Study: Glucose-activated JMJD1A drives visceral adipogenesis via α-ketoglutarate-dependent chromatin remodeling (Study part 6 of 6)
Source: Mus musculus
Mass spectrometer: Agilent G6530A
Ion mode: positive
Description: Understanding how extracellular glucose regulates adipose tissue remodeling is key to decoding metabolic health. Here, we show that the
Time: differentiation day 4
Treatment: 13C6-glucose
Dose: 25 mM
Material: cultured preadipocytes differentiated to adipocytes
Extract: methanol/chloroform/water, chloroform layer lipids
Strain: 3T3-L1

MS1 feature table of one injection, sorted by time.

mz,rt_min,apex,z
401.287,11.05,3.3e2,-
693.987,11.05,3.0e2,-
828.605,11.05,2.7e2,1
784.618,11.06,5.6e2,-
116.106,11.06,5.5e2,-
523.461,11.06,5.3e2,-
372.251,11.06,3.5e2,-
285.242,11.06,2.8e2,-
1518.151,11.08,4.4e2,-
185.115,11.08,3.1e2,-
144.103,11.08,3.0e2,-
311.311,11.08,2.8e2,-
795.584,11.09,1.1e3,-
252.187,11.09,6.9e2,1
564.533,11.09,6.0e2,1
100.112,11.09,5.9e2,-
529.480,11.09,2.8e2,-
524.466,11.10,1.2e3,1
546.524,11.10,7.8e2,1
109.075,11.11,3.2e2,-
727.544,11.12,1.3e3,-
714.541,11.12,1.1e3,1
785.632,11.12,3.1e2,-
597.494,11.13,4.7e2,1
280.165,11.13,3.2e2,-
188.131,11.14,3.7e2,-
607.384,11.14,2.7e2,-
797.635,11.15,8.2e2,-
365.359,11.15,5.6e2,-
255.232,11.15,5.0e2,-
111.089,11.15,3.4e2,-
824.618,11.15,3.4e2,-
601.509,11.15,3.0e2,-
550.479,11.16,5.0e2,-
384.379,11.16,2.8e2,-
540.532,11.18,6.8e2,1
174.126,11.18,5.0e2,-
367.359,11.18,4.7e2,1
155.072,11.18,3.2e2,-
766.583,11.18,3.1e2,-
547.472,11.19,9.4e2,-
594.544,11.19,5.1e2,-
551.484,11.19,3.2e2,-
419.316,11.19,3.0e2,1
591.535,11.20,1.1e3,1
540.535,11.20,7.5e2,1
593.542,11.20,7.5e2,1
798.619,11.20,6.1e2,-
610.530,11.20,4.9e2,-
1513.094,11.20,3.9e2,-
199.171,11.20,3.1e2,-
588.528,11.21,1.2e3,-
589.530,11.21,1.2e3,-
590.532,11.21,8.5e2,-
565.487,11.21,6.0e2,-
1512.107,11.21,5.0e2,1
1514.127,11.21,4.8e2,1
237.183,11.21,3.6e2,-
596.496,11.22,9.2e2,-
568.490,11.22,4.4e2,-
597.551,11.22,2.8e2,-
676.525,11.23,5.4e2,1
426.366,11.23,5.0e2,-
1519.083,11.23,3.3e2,-
544.495,11.23,3.2e2,1
1536.095,11.24,8.4e2,1
627.530,11.24,4.2e2,-
109.100,11.24,3.1e2,-
207.160,11.28,5.0e2,-
822.748,11.28,3.3e2,-
428.379,11.29,3.2e2,-
739.546,11.30,7.2e2,-
129.103,11.30,5.3e2,-
219.174,11.30,3.1e2,-
782.574,11.30,2.9e2,-
114.109,11.31,4.2e2,-
237.179,11.31,3.2e2,-
150.025,11.31,2.8e2,-
846.626,11.33,5.9e2,1
372.255,11.33,4.8e2,-
740.550,11.33,3.4e2,-
282.280,11.33,3.1e2,-
101.068,11.34,3.1e2,-
100.114,11.35,4.3e2,-
556.505,11.35,3.0e2,-
225.132,11.36,6.1e2,-
558.501,11.36,3.1e2,-
420.232,11.36,3.1e2,-
437.344,11.36,2.8e2,-
102.127,11.37,4.1e2,-
188.130,11.37,3.9e2,-
365.361,11.37,3.8e2,-
582.585,11.39,7.2e2,1
756.554,11.39,6.3e2,-
314.266,11.39,4.6e2,-
105.068,11.39,3.0e2,-
610.539,11.40,5.1e2,-
609.518,11.40,3.8e2,-
596.509,11.40,3.8e2,1
155.108,11.40,3.1e2,-
